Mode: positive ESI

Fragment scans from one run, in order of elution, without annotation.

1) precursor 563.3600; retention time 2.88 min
<mzs>105.0745 131.0925 136.1169 143.0868 144.0873 145.1089 155.0911 160.0797 169.1082 251.1519</mzs>
<intensities>702 702 556 1000 720 502 451 639 464 504</intensities>

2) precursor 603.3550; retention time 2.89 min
<mzs>199.1562 204.1053 288.1678 330.1810 331.1714 380.2337 381.2342 382.2347 382.2613 511.2854</mzs>
<intensities>54 123 469 128 57 1000 177 87 54 56</intensities>

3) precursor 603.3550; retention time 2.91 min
<mzs>110.0747 288.1685 290.1839 380.2259 381.2326 382.2405 422.2290 511.2904 585.3312 603.3634</mzs>
<intensities>118 363 143 1000 320 233 228 179 112 135</intensities>

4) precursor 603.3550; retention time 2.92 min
<mzs>110.0729 160.1038 204.1094 286.1801 288.1704 380.2306 381.2341 382.2378 511.2912 523.3210</mzs>
<intensities>249 152 201 141 495 1000 159 367 187 144</intensities>

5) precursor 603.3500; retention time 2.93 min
<mzs>110.0758 204.1075 288.1652 380.2303 382.2596 428.2587 511.2863 512.2909 585.3436 603.3479</mzs>
<intensities>263 204 437 1000 222 110 120 203 172 238</intensities>

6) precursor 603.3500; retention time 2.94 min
<mzs>110.0738 112.8934 146.8088 235.1384 288.1596 380.2286 381.2332 382.2465 511.2981 603.3536</mzs>
<intensities>481 149 157 191 607 919 580 1000 244 197</intensities>

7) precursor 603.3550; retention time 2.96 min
<mzs>110.0782 168.0405 274.0861 288.1653 380.2310 381.2259 382.2419 383.2483 511.3036 603.3599</mzs>
<intensities>496 211 275 252 1000 306 448 214 214 346</intensities>

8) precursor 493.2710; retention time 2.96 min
<mzs>95.0515 107.0544 107.0945 112.0426 135.0865 159.0928 172.0805 173.1022 366.7972 425.2634</mzs>
<intensities>104 324 56 43 1000 42 39 70 51 39</intensities>

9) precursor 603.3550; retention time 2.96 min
<mzs>93.0489 110.0723 223.1556 235.1265 275.1851 288.1656 380.2369 382.2436 422.2509 511.2955</mzs>
<intensities>169 633 152 221 332 407 1000 421 169 225</intensities>

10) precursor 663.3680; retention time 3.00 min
<mzs>85.1080 95.0891 119.0906 167.0687 305.1068 365.1186 421.1469 501.3118 502.3205 663.3730</mzs>
<intensities>20 13 33 13 18 106 18 59 14 1000</intensities>

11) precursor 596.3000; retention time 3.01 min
<mzs>83.0503 112.0422 145.1067 155.0930 181.1087 212.0614 217.1296 407.2308 407.4757 408.2352</mzs>
<intensities>29 85 32 26 26 181 64 1000 25 251</intensities>

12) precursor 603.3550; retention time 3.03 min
<mzs>136.1195 204.1089 380.2292 381.2321 382.2457 422.2361 424.2455 424.2679 511.3102 603.3625</mzs>
<intensities>95 223 1000 261 320 98 96 98 90 343</intensities>

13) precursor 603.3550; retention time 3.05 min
<mzs>147.0036 204.1042 288.1643 364.2042 380.2320 380.2910 381.2299 381.2603 382.2450 424.2450</mzs>
<intensities>79 202 305 96 1000 96 166 105 468 73</intensities>

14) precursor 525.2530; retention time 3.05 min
<mzs>79.0591 107.0932 217.1294 319.8352 363.2089 407.2307 408.2312 423.2177 424.2196 429.7704</mzs>
<intensities>71 90 76 104 117 1000 149 66 141 84</intensities>

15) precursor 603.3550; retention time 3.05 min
<mzs>184.0964 204.1074 284.1323 288.1704 380.2328 381.2422 382.2497 511.2997 585.3553 603.3473</mzs>
<intensities>72 99 68 120 1000 140 265 102 74 136</intensities>

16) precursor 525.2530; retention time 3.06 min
<mzs>131.0914 133.0730 213.0941 227.1702 275.9409 363.2029 388.0736 407.2285 408.2351 409.2325</mzs>
<intensities>91 106 200 113 111 110 95 1000 439 129</intensities>

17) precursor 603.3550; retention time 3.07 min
<mzs>110.0761 131.0884 204.1054 288.1623 292.1329 380.2053 380.2371 381.2427 382.2457 603.3516</mzs>
<intensities>154 323 220 714 208 255 1000 263 518 344</intensities>

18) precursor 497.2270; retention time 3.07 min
<mzs>105.0770 145.1078 184.1268 187.1524 191.1774 283.2679 314.1306 390.0800 403.7859 497.2260</mzs>
<intensities>64 64 82 109 70 68 60 68 64 1000</intensities>

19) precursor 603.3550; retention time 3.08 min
<mzs>132.0398 204.1062 230.0848 288.1636 371.1463 380.2309 381.2246 382.2398 585.3523 603.3607</mzs>
<intensities>110 126 113 309 122 1000 206 192 151 319</intensities>

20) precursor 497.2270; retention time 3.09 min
<mzs>171.1168 183.1198 221.1438 234.1367 266.2169 274.2285 296.1674 323.0045 333.0752 497.2264</mzs>
<intensities>53 108 55 59 64 62 59 78 98 1000</intensities>

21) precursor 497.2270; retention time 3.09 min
<mzs>131.0884 145.0998 170.1698 181.0966 191.1515 249.1626 304.0923 307.1107 357.2470 497.2291</mzs>
<intensities>74 115 56 61 95 192 104 56 61 1000</intensities>

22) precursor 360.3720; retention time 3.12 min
<mzs>57.8953 88.0246 91.0587 92.0627 106.0718 135.0286 180.1046 261.8409 268.3099 269.3076</mzs>
<intensities>13 18 1000 67 13 13 14 21 132 106</intensities>

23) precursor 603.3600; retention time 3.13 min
<mzs>164.1065 186.0951 204.1072 288.1633 380.2310 381.2348 382.2365 485.7579 511.2907 585.3354</mzs>
<intensities>85 62 206 213 1000 82 107 72 191 62</intensities>

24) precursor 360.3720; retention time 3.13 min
<mzs>58.0685 65.0455 91.0578 92.0624 110.1059 115.0638 131.0922 268.3049 269.3121 270.3166</mzs>
<intensities>20 19 1000 109 19 19 22 194 57 21</intensities>

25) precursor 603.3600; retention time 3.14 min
<mzs>159.0846 204.1087 288.1652 290.1796 330.1806 378.2502 380.2283 381.2339 383.2452 603.3609</mzs>
<intensities>90 356 164 135 131 114 1000 121 84 113</intensities>

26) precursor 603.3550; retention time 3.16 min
<mzs>143.0891 204.1050 254.1277 273.1059 288.1617 346.1950 380.2305 381.2279 544.3420 559.3633</mzs>
<intensities>139 193 90 111 117 115 1000 111 97 90</intensities>

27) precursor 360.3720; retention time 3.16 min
<mzs>58.0673 91.0588 92.0631 117.8408 155.0857 158.0714 180.9974 195.0822 268.3049 269.3159</mzs>
<intensities>28 1000 85 21 20 18 28 28 215 127</intensities>

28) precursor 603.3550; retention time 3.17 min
<mzs>172.0772 196.1107 266.1397 289.1779 294.1145 380.2302 381.2339 382.2515 511.3084 603.3564</mzs>
<intensities>215 265 416 225 229 1000 437 405 237 483</intensities>

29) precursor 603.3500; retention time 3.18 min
<mzs>169.1115 204.1026 227.2335 254.1279 288.1554 288.1769 294.1592 330.1794 380.2227 381.2296</mzs>
<intensities>104 278 110 369 233 166 127 132 1000 217</intensities>

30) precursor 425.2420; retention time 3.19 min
<mzs>183.0848 205.0934 242.0877 259.1044 285.1988 300.1787 329.1851 363.2483 407.2155 425.2411</mzs>
<intensities>94 76 99 1000 75 71 78 89 74 621</intensities>
